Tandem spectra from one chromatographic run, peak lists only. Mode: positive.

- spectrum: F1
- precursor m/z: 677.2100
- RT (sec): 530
peak_mz      Intensity %
=========================
133.0387     6
147.1026     6
149.0262     76
171.0433     6
189.0562     42
207.0679     100
247.0940     27
247.1051     29
265.1086     91
266.1091     8
339.0936     9
343.1504     6
355.0826     27
413.1318     28
414.1366     8
434.3238     10
453.1610     9
471.1722     9
561.1401     18
601.1838     6
619.1808     67
620.1971     16

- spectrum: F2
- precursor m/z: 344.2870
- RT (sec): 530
peak_mz      Intensity %
=========================
70.0668      8
81.0731      6
88.0690      9
88.0780      54
95.0901      7
106.0838     12
106.0965     18
173.1444     7
195.0733     6
213.0903     6
225.1227     6
239.1075     6
262.0854     6
271.1975     6
283.2622     100
283.2730     40
284.2706     12
303.1863     7
304.1767     8
308.2054     6
326.2825     6
327.3017     7

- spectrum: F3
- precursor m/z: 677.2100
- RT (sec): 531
peak_mz      Intensity %
=========================
149.0249     84
171.0409     11
189.0531     26
190.0584     12
207.0605     49
207.0728     88
247.0935     39
247.1057     39
247.1146     16
265.1080     100
266.1155     18
339.0808     14
407.1990     11
413.1211     35
453.1513     13
471.1670     13
560.2844     11
561.1344     16
619.1854     67
619.2043     25
620.1807     26
620.2092     11

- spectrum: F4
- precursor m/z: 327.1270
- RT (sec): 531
peak_mz      Intensity %
=========================
100.0773     96
107.0957     10
109.1022     13
118.9941     7
119.0121     6
160.9989     7
203.9840     8
204.8506     6
222.1102     7
225.1159     6
226.0962     100
226.1117     24
227.1043     17
227.1167     9
236.1507     12
281.1476     11
282.0569     8
287.1707     6
310.2243     6
310.2447     7
310.3106     25
310.3243     9

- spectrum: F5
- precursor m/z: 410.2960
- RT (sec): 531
peak_mz      Intensity %
=========================
132.1024     100
133.1136     9
139.0769     5
173.1035     8
173.1670     5
199.1703     9
200.0634     5
209.1128     6
219.1025     12
247.0763     4
255.1283     4
259.1642     5
330.1441     4
333.2753     9
351.1221     5
361.2567     5
364.1399     9
367.2228     6
369.2161     12
375.2155     4
387.2406     5
392.2629     5

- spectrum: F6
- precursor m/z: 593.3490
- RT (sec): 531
peak_mz      Intensity %
=========================
89.0644      45
94.0681      45
112.1169     54
136.0757     64
219.0884     45
228.0375     52
310.2113     45
324.1608     54
345.1915     55
346.2277     43
359.0371     48
415.1028     45
450.9641     79
454.5350     54
467.2489     45
522.6002     54
549.4362     70
552.3079     45
553.1960     55
555.7585     43
572.3324     100
584.9173     45

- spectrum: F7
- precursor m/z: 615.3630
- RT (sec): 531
peak_mz      Intensity %
=========================
140.0699     52
151.1176     65
268.3108     43
305.1155     67
311.1986     45
316.1913     52
353.1440     52
360.1666     59
434.2797     65
444.2816     72
465.1944     86
484.2812     45
489.2815     52
509.3947     83
559.9968     57
574.2174     53
577.4171     52
580.2174     52
593.3603     52
597.4191     52
598.4260     47
606.7963     100

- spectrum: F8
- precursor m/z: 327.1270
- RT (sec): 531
peak_mz      Intensity %
=========================
100.0757     57
135.1210     2
149.1348     2
174.1275     2
180.8714     5
186.1314     3
206.0662     3
226.0981     100
227.0989     18
227.1160     7
227.1341     4
228.1137     7
245.1304     4
247.1437     3
253.1100     4
285.1926     4
309.1796     4
309.2415     3
310.1760     6
310.2477     3
310.3073     11
310.3263     7

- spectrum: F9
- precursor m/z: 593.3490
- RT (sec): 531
peak_mz      Intensity %
=========================
140.0740     14
266.1176     17
301.0836     31
363.2359     60
391.2650     19
410.2518     17
413.9883     28
418.2859     15
435.2782     26
459.4808     15
469.2565     53
481.2026     26
482.3995     24
482.9014     16
525.2742     23
556.5100     15
561.8557     27
564.8551     21
565.3033     15
572.5395     17
575.1994     27
575.3256     100

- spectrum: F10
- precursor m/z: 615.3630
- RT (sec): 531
peak_mz      Intensity %
=========================
89.0668      46
101.0596     37
135.1237     58
179.0712     29
191.1358     39
207.0627     32
266.1242     74
269.1332     39
298.2019     100
302.3701     46
336.1754     54
348.8535     40
367.1682     49
373.3255     46
495.3181     31
525.5755     34
532.5455     47
572.4052     53
583.3362     32
584.8539     41
586.3597     33
594.5455     52

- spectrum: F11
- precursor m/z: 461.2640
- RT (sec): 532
peak_mz      Intensity %
=========================
111.9996     33
149.0958     47
152.1163     29
235.1241     31
242.1195     50
258.1179     31
273.0833     38
291.1587     74
320.0683     100
338.1233     33
357.0046     38
361.1187     52
384.2248     63
402.0718     33
407.2120     34
420.2129     70
421.2505     52
422.1991     53
426.3251     52
443.1076     38
443.2421     34
444.2711     30

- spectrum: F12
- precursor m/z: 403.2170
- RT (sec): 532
peak_mz      Intensity %
=========================
118.1011     37
123.0822     23
133.1072     31
152.0709     24
154.0561     24
173.9900     24
193.0646     29
198.1467     37
220.0806     35
222.0812     30
281.1014     25
283.2573     93
283.2700     58
284.1374     30
284.2663     86
305.1873     30
343.1988     40
345.2363     29
363.2134     29
367.2457     32
385.2295     33
403.2212     100

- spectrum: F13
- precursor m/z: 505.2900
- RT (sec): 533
peak_mz      Intensity %
=========================
241.1197     8
291.1580     88
291.1719     57
301.1507     9
305.1718     13
307.2047     8
307.2154     7
319.1564     58
320.1973     8
323.1776     26
323.1909     26
333.1615     7
337.1862     7
351.1807     100
355.2116     8
365.1320     7
365.1938     22
365.2203     19
369.2256     9
383.1516     8
383.2017     9
428.2188     12

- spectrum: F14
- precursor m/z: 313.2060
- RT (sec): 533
peak_mz      Intensity %
=========================
121.1040     53
153.0224     49
164.0416     77
172.0575     70
188.1433     100
191.0090     49
194.0350     68
205.1837     68
211.1060     53
223.1057     49
225.1176     55
226.1577     51
230.1001     83
245.0101     57
255.1434     53
267.0978     51
274.2258     60
277.2162     47
284.2363     53
296.0735     74
298.0970     68
299.2617     62

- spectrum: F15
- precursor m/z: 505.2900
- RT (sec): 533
peak_mz      Intensity %
=========================
94.0664      9
158.9186     7
177.1057     8
259.1366     9
291.1611     67
305.1679     12
305.1821     19
319.1507     47
319.1628     18
323.1878     14
323.2014     14
333.1752     22
343.8675     7
351.1779     100
351.1991     15
365.1898     15
365.2013     10
392.2627     8
406.8530     8
446.2975     7
448.3519     10
477.3318     17

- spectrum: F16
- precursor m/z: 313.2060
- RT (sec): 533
peak_mz      Intensity %
=========================
94.0641      28
133.0636     38
145.1075     27
146.1046     22
158.0469     27
159.1154     25
171.0789     19
183.1100     40
185.0956     30
193.0914     29
217.1673     60
253.1969     25
256.1706     30
259.1574     32
267.1118     19
268.1181     21
272.1510     27
272.2003     34
296.2037     100
296.2502     21
297.1566     42
304.1610     39

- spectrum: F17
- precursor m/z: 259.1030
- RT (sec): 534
peak_mz      Intensity %
=========================
105.0717     8
117.0706     10
128.0630     8
129.0721     28
136.9301     7
143.0854     32
153.0703     12
155.0856     98
156.0991     10
157.0725     8
157.0978     10
157.1042     19
157.1135     11
166.0778     10
171.1160     31
181.0983     16
181.1061     28
182.1092     9
188.0947     8
199.1125     100
200.1168     11
203.1180     8

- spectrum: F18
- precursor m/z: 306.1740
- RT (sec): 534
peak_mz      Intensity %
=========================
155.0859     31
156.0846     23
157.1015     41
181.0986     49
182.0997     36
200.1189     100
206.1364     21
221.0485     27
221.0882     36
223.1227     48
225.0452     25
226.0913     21
231.0801     25
245.1385     21
260.2069     33
261.1823     27
263.0810     37
265.1668     47
274.9137     35
277.1970     62
288.2908     25
289.2757     48

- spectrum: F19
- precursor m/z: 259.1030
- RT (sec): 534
peak_mz      Intensity %
=========================
127.0610     11
128.0605     9
129.0682     36
143.0846     37
144.0969     11
155.0880     100
155.0984     15
156.0888     28
157.0749     9
157.0982     29
157.1050     39
158.1077     16
166.0746     13
171.1142     10
171.1216     33
172.1204     12
181.1001     51
182.1005     22
189.1291     10
199.1111     74
200.1199     18
242.2152     9

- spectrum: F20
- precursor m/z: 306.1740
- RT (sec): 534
peak_mz      Intensity %
=========================
95.0927      33
134.1028     46
143.0976     56
156.0882     49
157.0940     33
165.0734     31
176.0601     42
179.0406     51
182.1100     90
200.1155     100
206.0229     45
234.0984     37
236.1384     35
236.2115     86
246.1208     58
262.1150     71
264.0659     45
270.2111     31
279.0899     61
288.1966     55
288.2655     35
291.1956     31

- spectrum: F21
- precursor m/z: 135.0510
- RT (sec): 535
peak_mz      Intensity %
=========================
53.0177      5
54.0131      3
65.0395      2
73.0095      3
77.0389      27
78.0454      5
91.0555      11
92.0574      2
93.0445      3
93.0580      4
95.0501      2
95.0588      7
105.0677     2
107.0505     100
108.0504     5
108.0544     3
115.0445     2
115.0537     10
116.0593     6
118.0657     3
119.0352     5
120.0793     5

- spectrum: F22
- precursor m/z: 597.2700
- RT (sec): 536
peak_mz      Intensity %
=========================
110.0314     3
110.0398     8
123.0393     9
210.0853     100
210.0986     24
211.0906     7
215.0940     2
238.1314     3
284.1084     3
309.1336     38
310.1304     3
311.1414     17
311.1552     20
312.1328     2
312.1768     4
336.1174     2
369.0761     2
409.1949     8
497.2388     6
497.2555     2
553.2877     2
557.2665     3

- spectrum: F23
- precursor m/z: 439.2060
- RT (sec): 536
peak_mz      Intensity %
=========================
123.1249     12
135.0880     19
168.0946     18
175.1116     12
187.1480     18
210.1598     13
211.0961     12
228.1571     11
230.0354     13
291.2389     20
311.2036     15
319.1576     16
357.1481     100
378.3083     13
381.1676     14
393.2203     17
395.1374     18
398.2167     19
399.2546     23
399.2768     12
421.3091     13
427.1369     13

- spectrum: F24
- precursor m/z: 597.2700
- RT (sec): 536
peak_mz      Intensity %
=========================
110.0351     4
123.0422     5
210.0887     100
211.0914     4
309.1315     29
310.1288     2
310.1430     7
311.1467     20
569.2618     2

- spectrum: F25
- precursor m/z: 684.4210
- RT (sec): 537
peak_mz      Intensity %
=========================
152.1084     48
227.1291     19
227.1414     5
245.1455     7
252.1968     85
253.1998     19
270.2036     5
326.2255     6
326.2371     5
397.2136     8
397.2306     16
415.2297     26
415.2510     6
479.3232     6
496.3283     100
497.3252     17
497.3484     6
514.3325     11
514.3531     14
515.3476     11
666.4164     33
667.4398     18

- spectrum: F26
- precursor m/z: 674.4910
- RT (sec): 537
peak_mz      Intensity %
=========================
59.0499      20
100.1112     20
117.0857     24
117.0921     100
117.0976     30
134.1415     19
175.1315     73
175.1463     10
180.1115     9
191.1316     9
192.1368     10
233.1743     11
291.2149     13
292.2193     8
359.1539     10
395.1814     10
431.3251     10
446.6913     10
483.3482     8
515.3193     9
541.3890     11
668.0879     19

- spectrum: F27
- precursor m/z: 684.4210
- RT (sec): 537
peak_mz      Intensity %
=========================
152.1072     48
152.1146     14
171.1204     4
227.1257     11
227.1336     18
252.1978     100
253.2033     6
270.2069     9
396.2405     8
397.2151     7
415.2301     32
415.2485     8
496.3254     98
496.3606     12
497.3372     19
514.3226     5
514.3425     6
566.3413     15
567.3353     6
649.4291     4
666.4208     30
667.4276     10

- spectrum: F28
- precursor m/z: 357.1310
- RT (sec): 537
peak_mz      Intensity %
=========================
102.0919     19
121.0987     11
135.0813     7
135.1227     14
145.1077     17
187.1474     10
201.1205     8
205.1604     100
233.1550     66
243.1378     9
247.1553     9
265.2021     12
283.2679     22
298.1728     9
299.2175     21
314.1531     8
315.1732     10
317.1701     8
317.2134     21
337.6881     21
339.1392     13
340.3013     26

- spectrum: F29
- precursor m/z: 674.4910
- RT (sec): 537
peak_mz      Intensity %
=========================
100.1210     12
103.0735     7
116.0816     15
117.0886     32
117.0955     90
133.0918     14
175.1223     13
175.1362     100
215.1382     9
233.1692     14
234.1827     14
234.1910     13
241.1580     9
291.2140     13
291.2259     8
311.1642     8
349.2548     11
350.2581     8
593.2988     11
647.3365     25
662.6810     8
674.4848     17

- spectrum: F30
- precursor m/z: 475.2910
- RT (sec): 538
peak_mz      Intensity %
=========================
59.0651      42
91.0560      63
131.0891     83
193.1582     46
228.0751     69
228.9365     57
236.1305     46
251.1436     54
295.1049     60
319.1579     66
347.2052     46
348.2328     65
352.1346     100
352.3893     43
353.1268     100
355.1495     59
356.1533     68
412.2501     42
417.7617     42
432.2481     42
439.2453     45
467.3283     48

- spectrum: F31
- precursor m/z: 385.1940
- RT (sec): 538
peak_mz      Intensity %
=========================
119.0853     4
133.1026     5
135.0732     6
135.0832     5
149.0956     6
187.1508     15
205.1615     94
206.0821     4
215.1405     12
215.1593     15
233.1568     100
234.1589     8
234.1712     4
237.1955     5
247.1661     8
279.1799     7
293.1742     12
313.1239     4
343.2338     10
344.2294     38
345.2182     5
345.2344     5

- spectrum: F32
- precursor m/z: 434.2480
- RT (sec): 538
peak_mz      Intensity %
=========================
131.0954     3
205.1622     24
215.1485     12
216.1452     3
233.1550     97
234.1572     9
243.1396     3
255.2084     4
261.1431     4
261.1612     6
265.1796     46
266.1861     4
275.1660     7
293.1756     100
294.1805     14
297.2084     29
298.2273     4
325.2094     6
326.2031     3
357.2316     3
385.2222     7
385.2369     5

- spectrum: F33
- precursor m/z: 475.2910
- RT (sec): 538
peak_mz      Intensity %
=========================
169.1350     13
251.2303     27
251.9479     13
259.1329     23
302.2551     30
304.2713     16
322.1360     46
340.0443     16
343.1542     14
355.1523     23
360.1651     14
375.1659     23
379.2854     15
384.1602     27
395.2179     17
404.0722     14
413.7116     27
435.2024     17
436.1531     14
447.2284     43
458.2976     15
475.2850     100

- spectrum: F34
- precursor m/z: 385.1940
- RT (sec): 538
peak_mz      Intensity %
=========================
121.0993     6
133.1007     5
145.0976     5
149.1322     9
163.1569     5
177.1715     11
187.1468     10
205.1602     59
206.1603     7
215.1453     10
233.1540     100
234.1534     11
243.1433     5
247.1747     6
261.1510     5
265.1783     10
275.1075     5
306.1463     7
344.2234     29
344.2373     22
345.2289     5
345.2461     7

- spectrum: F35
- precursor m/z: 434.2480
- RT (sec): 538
peak_mz      Intensity %
=========================
86.0688      3
139.0785     4
187.1545     4
205.1607     30
206.1632     7
215.1459     5
233.1542     100
234.1570     7
247.1765     4
261.0764     2
261.1528     17
265.1819     59
275.1624     4
293.1763     91
294.1794     19
297.1995     6
297.2120     18
297.2257     3
325.2036     4
330.1824     3
357.2393     3
379.2757     2

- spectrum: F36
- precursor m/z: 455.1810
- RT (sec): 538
peak_mz      Intensity %
=========================
83.0797      45
95.0872      49
115.0975     68
138.0637     64
142.1613     47
149.0218     47
153.0198     45
204.8868     53
238.1804     45
243.1891     77
257.1306     45
272.1880     47
275.1634     72
301.1968     62
303.1597     58
305.2009     53
314.1890     72
334.7890     70
356.1700     58
358.1423     100
387.2618     47
391.2207     51

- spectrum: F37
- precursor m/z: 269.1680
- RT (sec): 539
peak_mz      Intensity %
=========================
81.0703      5
105.0704     5
107.0869     5
107.0910     12
109.1029     6
121.1077     6
123.1173     10
165.1315     5
172.1101     4
185.1210     8
196.1143     6
199.1046     6
199.1384     7
200.1074     100
212.1105     11
214.1232     74
225.1463     7
227.1352     10
227.1432     4
228.1450     4
228.1575     6
240.1357     15

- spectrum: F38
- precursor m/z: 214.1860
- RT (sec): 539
peak_mz      Intensity %
=========================
71.0830      10
79.0508      12
79.0598      14
88.0777      22
102.0935     100
103.0935     14
107.0893     11
114.0993     18
116.1103     68
119.0866     14
130.1649     11
131.1212     10
131.9282     12
131.9383     30
133.0669     10
143.0905     17
144.1469     24
155.0706     10
169.1035     10
196.2059     25
198.0916     29
200.1180     12

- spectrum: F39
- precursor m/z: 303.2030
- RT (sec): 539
peak_mz      Intensity %
=========================
81.0698      25
91.0531      32
107.0858     100
107.0926     57
109.1020     56
119.0840     32
119.0904     37
121.0996     73
121.1080     34
123.1167     55
123.1232     66
143.0838     62
143.0961     26
147.1153     35
147.1236     28
149.1343     39
159.1180     44
161.1315     30
171.1174     26
185.1308     26
201.1668     47
285.2222     45

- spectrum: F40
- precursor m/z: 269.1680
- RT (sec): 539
peak_mz      Intensity %
=========================
81.0708      13
93.0703      5
95.0868      20
109.1060     11
121.1039     11
132.0445     5
135.1175     7
137.1336     8
163.1492     7
171.1068     14
179.1847     8
187.1214     5
193.1357     5
200.1096     89
212.1111     9
214.1251     100
219.2112     9
220.2194     5
228.1364     17
228.1706     5
240.0611     6
240.1459     11

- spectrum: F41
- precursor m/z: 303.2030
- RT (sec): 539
peak_mz      Intensity %
=========================
79.0576      15
91.0576      20
93.0691      16
105.0710     34
107.0862     100
119.0862     20
119.0946     16
121.1020     72
121.1106     29
133.0960     25
133.1036     51
135.1187     34
145.1006     16
147.1119     16
157.1034     36
159.1194     46
161.1323     28
257.2365     16
262.2161     26
267.2111     19
267.2227     17
285.2274     50

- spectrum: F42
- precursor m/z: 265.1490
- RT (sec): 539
peak_mz      Intensity %
=========================
79.0568      16
99.0459      16
103.0519     18
105.0754     25
111.0452     16
111.1216     34
121.0986     17
121.1089     35
137.1020     21
145.1072     67
149.0226     24
150.1435     17
163.1104     16
179.0809     16
206.1038     16
209.1098     25
222.1290     36
235.1290     54
235.1392     42
236.1448     39
250.1499     89
250.1627     100

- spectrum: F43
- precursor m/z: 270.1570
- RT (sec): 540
peak_mz      Intensity %
=========================
81.0683      5
95.0837      5
109.1019     5
128.0395     6
180.0855     5
183.1110     5
185.1217     7
196.1113     6
197.0959     5
199.1054     8
200.1088     100
201.1063     8
213.1573     6
214.1249     83
215.1098     5
215.1265     9
220.2210     5
226.1646     7
228.1383     12
228.1485     8
229.1440     6
240.1418     7

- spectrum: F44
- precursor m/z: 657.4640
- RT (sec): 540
peak_mz      Intensity %
=========================
59.0466      13
59.0510      12
97.0708      4
99.0890      6
103.9836     8
115.0770     5
117.0919     100
124.1127     5
157.1326     7
175.1319     42
175.1426     11
233.1764     18
349.2669     7
379.2370     4
386.2285     5
412.1425     6
416.3835     6
460.1204     13
536.8089     5
603.6518     7
622.2222     7
625.3220     4

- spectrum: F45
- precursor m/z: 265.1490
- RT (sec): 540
peak_mz      Intensity %
=========================
69.0739      9
91.0552      9
98.9830      17
105.0775     9
107.0863     14
122.0808     14
145.1026     8
155.0819     9
163.1144     11
163.1589     14
191.1513     13
195.1004     13
209.1186     29
219.1766     10
222.1298     28
228.0956     9
235.1341     12
235.1432     10
236.1438     16
250.1570     100
251.1625     12
251.1748     12

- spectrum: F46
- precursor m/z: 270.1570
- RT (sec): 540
peak_mz      Intensity %
=========================
81.0719      31
93.0722      15
95.0885      13
109.0985     18
109.1056     12
137.1281     21
171.1034     13
188.0150     16
199.1074     18
199.1357     21
200.1101     100
201.1228     48
213.1533     30
214.1202     68
214.1309     44
215.1364     25
215.1574     13
228.1436     47
242.0731     18
242.2001     22
252.1733     27
252.1869     14

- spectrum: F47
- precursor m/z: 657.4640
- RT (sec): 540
peak_mz      Intensity %
=========================
59.0478      16
60.0549      4
82.8939      3
89.0635      3
115.0769     19
117.0913     100
175.1382     30
233.1755     13
291.2141     7
291.2218     10
310.1636     4
355.1239     4
376.2473     4
442.2373     4
448.1587     4
485.3265     5
518.2279     6
545.1960     4
554.1702     4
592.3063     4
612.9552     3
615.4034     5

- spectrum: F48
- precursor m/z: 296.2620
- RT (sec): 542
peak_mz      Intensity %
=========================
71.0853      25
81.0758      34
91.0589      25
93.0746      26
95.0930      45
97.0996      21
109.1034     100
119.0957     27
123.0850     76
135.1159     31
137.0918     44
147.1183     28
165.0716     23
197.1057     29
203.1875     29
210.1210     38
211.1366     23
239.2327     28
240.1807     30
242.1152     33
251.0838     27
281.1359     28

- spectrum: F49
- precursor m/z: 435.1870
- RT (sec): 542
peak_mz      Intensity %
=========================
115.0757     10
146.9801     14
146.9897     11
169.0322     2
203.0411     6
203.0497     3
221.0556     13
321.1459     100
322.1488     7

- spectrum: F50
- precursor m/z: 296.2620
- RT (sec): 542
peak_mz      Intensity %
=========================
71.0861      26
86.1018      42
93.0683      43
93.0757      24
95.0831      65
107.0828     42
133.0665     34
135.1214     28
138.1315     34
149.1378     26
169.0881     28
185.1295     27
211.0632     40
239.2388     20
240.1671     20
241.1458     22
242.0963     20
255.1078     51
261.2419     20
278.1917     47
279.2300     20
280.1266     100

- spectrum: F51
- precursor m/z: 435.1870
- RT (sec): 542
peak_mz      Intensity %
=========================
115.0758     12
146.9828     30
203.0467     5
221.0569     9
321.1435     100
322.1491     6

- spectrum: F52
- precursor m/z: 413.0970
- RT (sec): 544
peak_mz      Intensity %
=========================
149.0247     61
150.0258     2
189.0574     41
190.0557     2
207.0645     16
207.0771     3
227.1564     2
247.0952     4
297.0413     100
297.0708     4
298.0425     15
355.0848     21
372.1821     3
373.1703     2

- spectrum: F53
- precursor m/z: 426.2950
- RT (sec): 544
peak_mz      Intensity %
=========================
100.0775     7
100.1156     11
110.0661     10
111.0429     9
111.0505     17
129.0474     13
176.9728     33
180.1660     10
180.1722     22
180.1816     11
181.1595     10
182.1648     8
198.1756     6
199.9906     8
210.1495     17
255.1836     6
277.0951     8
280.2589     10
280.2686     26
298.2764     24
345.1596     100
368.1724     9

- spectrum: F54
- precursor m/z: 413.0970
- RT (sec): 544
peak_mz      Intensity %
=========================
121.0314     2
149.0236     66
150.0261     2
189.0550     42
190.0592     3
207.0668     14
281.0421     2
297.0403     100
298.0415     10
339.0905     4
343.1213     4
355.0823     27
355.1049     3
356.0832     6

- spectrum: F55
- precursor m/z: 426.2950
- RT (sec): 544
peak_mz      Intensity %
=========================
107.0914     12
111.0465     17
113.0049     11
128.0707     12
176.9722     92
180.1762     35
180.1824     15
181.1840     11
199.1739     10
210.1523     18
237.1164     24
280.2617     27
280.2839     20
298.2709     22
304.1404     12
308.2206     12
323.1527     11
345.1581     100
346.1624     11
369.1804     15
385.2138     13
386.1866     12

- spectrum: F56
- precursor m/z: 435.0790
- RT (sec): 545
peak_mz      Intensity %
=========================
115.0763     17
116.0795     7
146.9805     54
150.1372     8
192.1440     7
203.0522     8
221.0590     40
221.0692     12
225.9237     8
238.1146     7
238.1864     20
251.1608     11
261.1737     8
265.1431     9
279.1653     7
280.1625     9
307.1082     7
321.1435     100
322.1636     8
325.1415     8
395.1886     10
418.3175     8

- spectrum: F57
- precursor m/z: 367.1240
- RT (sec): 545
peak_mz      Intensity %
=========================
59.0513      25
112.1171     38
124.9935     37
197.1618     45
198.9644     38
205.0899     27
243.8377     33
245.1312     30
255.0852     100
255.2327     27
257.2427     34
278.0814     25
289.9919     31
293.1534     31
307.2048     28
326.1450     31
326.2193     40
327.1424     39
327.1814     63
327.2495     28
327.2618     26
349.1327     48

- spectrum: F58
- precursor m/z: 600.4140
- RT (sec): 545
peak_mz      Intensity %
=========================
78.0488      2
89.0624      2
100.1106     8
101.0613     100
102.0659     6
117.0875     5
159.1062     9
177.1140     3
201.0960     2
204.1044     3
350.2694     2
498.2516     2
528.8881     2
532.9868     4
554.1681     2
593.3204     3
600.4069     3

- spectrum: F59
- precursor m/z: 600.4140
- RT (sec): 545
peak_mz      Intensity %
=========================
59.0401      3
100.1137     6
101.0586     100
101.0654     38
133.0844     5
151.0796     4
159.0979     5
159.1070     11
175.1369     5
175.1437     5
217.1444     15
284.1599     5
291.1386     5
329.1588     3
355.1675     4
387.2081     6
425.0932     7
429.1228     3
477.9793     4
540.8145     4
546.4542     4
565.4563     5

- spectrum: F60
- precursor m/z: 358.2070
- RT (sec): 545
peak_mz      Intensity %
=========================
83.0533      16
105.0395     17
116.0403     16
130.0443     13
151.1112     16
159.0897     18
192.1501     28
195.1883     82
205.1319     14
229.1350     20
275.2269     15
277.2663     42
298.2773     40
302.1517     15
302.1768     100
305.1313     17
307.2378     33
312.2332     16
317.1815     32
317.1953     31
337.0307     20
358.2118     34

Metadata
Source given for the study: cover crops
Preparation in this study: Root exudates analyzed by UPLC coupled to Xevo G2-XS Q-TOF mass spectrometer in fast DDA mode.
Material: root exudate
Dataset: CoverCrop RootExudates LCMS/MS DDA
MassIVE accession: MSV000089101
